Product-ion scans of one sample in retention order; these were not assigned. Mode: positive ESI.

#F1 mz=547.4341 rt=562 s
strong (>30%): 263.1623
medium (5-30%): 97.0639 109.0644 111.0791 119.0899 121.0968 131.0958 136.0480 151.9697 162.2063 183.8365 218.0026 264.1658 265.1642 291.1978 298.2159 301.1417 338.1080 365.1620 435.2523 544.3972 547.4336

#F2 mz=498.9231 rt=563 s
strong (>30%): 158.9662 226.9529
medium (5-30%): 90.9749 109.9273 129.9921 132.1681 161.0157 174.1330 177.1291 193.9223 199.8060 252.8859 255.0502 265.9685 305.1925 320.2517 331.1425 362.9316 367.1557 453.9761 456.3917 496.2962

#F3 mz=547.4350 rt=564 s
strong (>30%): 263.1625 547.4312
medium (5-30%): 217.1207 264.1644
weak (<5%): 83.1118 118.0764 135.1319 140.9619 151.0761 160.9423 182.2303 250.1483 263.2069 265.1739 267.1524 279.1500 296.3332 337.1027 449.2680 465.9670 545.4640 545.6730

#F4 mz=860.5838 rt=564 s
strong (>30%): 792.5964 793.6017
medium (5-30%): 226.9504 265.9714 316.1969 362.9309 464.8303 482.3103 505.6931 612.5699 630.5298 794.6037 857.6519 858.6767
weak (<5%): 126.0231 262.1837 263.1699 371.3083 419.2151 491.2630 577.5145 758.0306

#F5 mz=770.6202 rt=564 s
strong (>30%): 226.9505 262.2555 362.9287 430.9133 572.5421 590.5507 591.5544 752.6082 770.6217
medium (5-30%): 263.2531 280.2681 293.2844 328.3200 485.3007 489.2795 560.5349 574.5482 634.8839 753.6005 767.4967 767.5592 768.5496

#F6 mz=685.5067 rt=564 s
strong (>30%): 401.2304 402.2326 685.5014
medium (5-30%): 133.1114 151.9964 226.9503 263.1246 279.1533 347.2209 357.2506 361.2323 375.2233 390.2496 399.2193 403.2315 404.2402 427.2368 503.4019 544.8612 585.4837 619.4990 664.0986

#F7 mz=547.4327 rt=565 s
strong (>30%): 263.1628
medium (5-30%): 264.1666 547.4379
weak (<5%): 109.0718 120.0615 133.0630 133.0974 147.9710 151.1183 161.0884 175.1099 210.2451 217.1243 262.9888 265.1748 275.0914 277.1400 298.3431 319.2267 333.1781 370.2625 510.3848

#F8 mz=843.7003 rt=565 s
strong (>30%): 433.3448 434.3459
medium (5-30%): 158.9648 226.9512 435.3459 451.3582 840.6495 841.6132
weak (<5%): 197.9786 261.1476 265.9660 307.1747 347.8728 395.3129 437.1885 533.3913 559.3242 569.3572 757.0101 777.6086 839.6426 843.7090

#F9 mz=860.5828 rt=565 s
strong (>30%): 792.5980 793.5992
medium (5-30%): 129.9899 158.9642 226.9523 301.2202 411.3564 494.3544 601.4289 630.5438 794.6075 795.5974 814.5527 836.9047 857.6237 857.6772 858.6601
weak (<5%): 316.9854 407.1299 493.3425 513.4306 792.4863

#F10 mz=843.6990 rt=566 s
strong (>30%): 433.3432 434.3499
medium (5-30%): 129.9901 226.9527 435.3480 840.6572 841.6287 841.6750
weak (<5%): 105.0742 265.9615 362.9256 363.9460 395.3209 396.2505 403.2435 451.3564 551.3283 585.3533 601.3314 663.6031 839.6785 841.5931

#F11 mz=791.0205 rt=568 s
strong (>30%): 756.5238 757.0262 757.5253
medium (5-30%): 125.0109 158.9570 226.9093 226.9489 307.1452 311.9344 379.2252 379.9280 381.2919 401.9536 430.9200 433.3590 745.1954 755.4839 756.7130 758.0278 787.5557 788.5634 788.6383

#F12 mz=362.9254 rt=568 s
strong (>30%): 90.9770 158.9628 226.9499 360.2171 361.2350
medium (5-30%): 133.0901 153.0710 158.8292 163.1534 209.0779 223.7454 226.9811 229.0379 242.1233 253.1115 308.1671 320.2099 346.3447 349.2556 357.9676 361.2072 361.2790

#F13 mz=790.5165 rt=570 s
strong (>30%): 756.5302 757.0277 757.5294
medium (5-30%): 213.0933 226.9485 327.2287 340.2544 352.8804 393.1430 430.9090 503.2864 566.8903 571.8995 746.9575 758.0387 758.5626 759.0573 764.8669 766.9250 787.5637 788.5776 788.5892

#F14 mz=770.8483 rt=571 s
strong (>30%): 226.9517 362.9259 430.9153 498.9036
medium (5-30%): 120.8952 158.9639 227.9573 262.2539 324.2484 485.2909 566.8899 572.5325 590.5481 702.8660 737.0151 752.5942 753.6185 754.5678 755.9722 767.6028 768.5446 768.6188

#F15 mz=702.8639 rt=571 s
strong (>30%): 226.9521 430.9151
medium (5-30%): 135.9525 158.9635 227.1291 227.9560 250.1667 255.9297 269.1512 294.9447 349.2240 362.9265 363.2464 365.1360 411.6841 420.9016 433.3654 498.9312 635.5261 699.5122 700.4616 700.5714

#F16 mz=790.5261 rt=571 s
strong (>30%): 756.5257 757.0342 757.5371
medium (5-30%): 86.9195 158.9804 226.9564 231.1564 265.9641 301.2132 386.4324 430.9169 469.9239 498.8999 674.9639 746.6142 757.2740 758.0320 758.1912 758.5298 764.2282 787.5567 788.5693

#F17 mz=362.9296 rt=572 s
strong (>30%): 158.9661 226.9515
medium (5-30%): 68.8821 90.9834 92.9264 99.8676 124.1220 124.9252 129.9894 133.0932 159.9728 166.1348 198.9609 221.1136 248.1368 255.1550 255.2471 287.1099 301.1404 315.3000 317.2031 326.3583

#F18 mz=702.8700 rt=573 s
strong (>30%): 158.9642 226.9520
medium (5-30%): 53.0047 90.9809 108.8459 122.0132 140.0782 166.2066 177.1000 227.9541 265.9567 294.9354 294.9630 308.1837 359.2245 362.9273 363.9222 365.1365 401.2626 430.9117 629.4427 677.4636

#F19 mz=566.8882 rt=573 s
strong (>30%): 158.9644 226.9509
medium (5-30%): 106.1022 115.8829 124.9430 162.9263 184.8950 191.0312 203.9165 215.1057 227.9607 228.9490 231.0605 283.2928 291.1842 310.3079 327.3325 362.9472 496.4094 499.4043 547.5427 564.2793

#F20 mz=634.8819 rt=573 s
strong (>30%): 158.9643 226.9537
medium (5-30%): 55.9857 90.9721 106.9642 120.0924 155.1310 159.9652 227.9517 279.1936 282.3221 294.9295 307.1896 310.3097 326.8974 333.2118 351.1377 363.0334 407.8697 409.7834 562.8538 631.5273

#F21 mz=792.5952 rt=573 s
strong (>30%): 792.5961
medium (5-30%): 129.9855 185.0389 226.9506 482.3136 756.5253 757.0293 757.5240 758.5233
weak (<5%): 140.0729 158.9660 184.8832 216.9227 250.9595 362.9266 376.3116 502.0361 510.3012 631.5568 758.0294 763.7545 784.7346

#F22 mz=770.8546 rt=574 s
strong (>30%): 158.9643 226.9508 362.9285
medium (5-30%): 122.0983 151.1172 154.1831 245.2296 250.2608 262.2054 262.2534 286.9873 294.9317 328.3241 430.9113 515.3262 560.5610 572.5387 590.5479 744.4999 752.6220 767.5607 768.5959

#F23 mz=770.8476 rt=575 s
strong (>30%): 158.9641 226.9514 362.9241
medium (5-30%): 151.1584 184.8922 220.8995 228.9597 245.2313 262.2549 263.2605 265.9789 270.2212 345.2063 372.2494 430.9047 485.2800 566.8832 572.5255 631.4553 631.9401 636.8710 748.0168

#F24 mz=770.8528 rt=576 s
strong (>30%): 158.9634 226.9530
medium (5-30%): 90.9761 227.9548 262.2553 294.9431 362.9297 430.9163 498.9045
weak (<5%): 225.7946 228.9575 261.7070 265.9697 286.9923 320.1974 323.1467 342.7700 363.9307 431.9158 478.9756 716.4983 768.9952

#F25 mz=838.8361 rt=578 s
strong (>30%): 158.9644 226.9509
medium (5-30%): 294.9379 362.9237 430.9152 566.8845
weak (<5%): 90.9767 227.9547 228.9581 267.0469 337.0990 363.9288 431.9155 498.9013 702.8583 770.8396

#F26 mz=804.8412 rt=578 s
strong (>30%): 226.9504 362.9271 430.9100 566.8895
medium (5-30%): 158.9627 200.2349 265.9540 265.9822 294.9350 363.9271 364.9200 431.9088 465.2051 469.9305 498.8979 567.0182 634.8835 702.8582 763.5824 771.8477 801.5954 802.5942

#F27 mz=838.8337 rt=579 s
strong (>30%): 158.9634 226.9502
medium (5-30%): 90.9735 227.9529 294.9367 362.9219 430.9102
weak (<5%): 55.9375 159.9668 160.9694 198.9725 228.9518 286.9835 337.1020 430.9653 431.9095 432.9153 498.8929

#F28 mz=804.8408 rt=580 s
strong (>30%): 226.9494 362.9223 430.9061 566.8850
medium (5-30%): 158.9619 227.9586 228.9518 249.0494 265.9628 294.9369 363.9265 420.8776 456.2189 472.8292 498.9046 567.8919 634.8732 702.8633 702.9125 734.6058 770.8423 780.1792

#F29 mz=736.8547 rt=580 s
strong (>30%): 158.9621 226.9500 362.9221 430.9095 498.8985 566.8857
medium (5-30%): 179.1706 181.8877 227.9556 265.9597 333.9415 361.0806 373.1959 396.9475 421.8817 432.9088 499.9041 524.3828 567.8932 634.8692 667.5090 702.8521

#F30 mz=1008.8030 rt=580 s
strong (>30%): 158.9653 226.9519 362.9196 430.9118 566.8781 634.8763 702.8538
medium (5-30%): 294.9524 363.9300 431.9213 498.9019 519.3453 523.3588 567.9017 634.9484 770.8356 772.5004 838.8345 839.3036 873.9174 906.8120 974.7896

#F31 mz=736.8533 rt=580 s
strong (>30%): 158.9626 226.9498 362.9274 430.9098
medium (5-30%): 142.9535 204.8587 227.9563 230.9320 238.8888 265.9557 286.9763 294.9361 311.9628 363.0004 431.9145 463.3326 498.9032 566.8864 566.9444 575.3484 634.8735 702.8703

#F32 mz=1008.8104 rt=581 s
strong (>30%): 158.9619 226.9516 362.9246
medium (5-30%): 285.1099 294.9407 322.8843 376.2074 398.3929 430.9203 430.9799 463.8720 472.9004 520.8439 566.8706 628.9392 634.8578 702.8608 729.5193 861.3928 906.8222 941.8023 971.4510

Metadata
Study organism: Homo sapiens
Acquired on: maXis
Preparation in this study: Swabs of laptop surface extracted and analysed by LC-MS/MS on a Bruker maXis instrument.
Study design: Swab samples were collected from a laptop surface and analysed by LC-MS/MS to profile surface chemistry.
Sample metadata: setting: laptop surface; material: laptop surface swab; reinjection: yes
Data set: laptop v3
Repository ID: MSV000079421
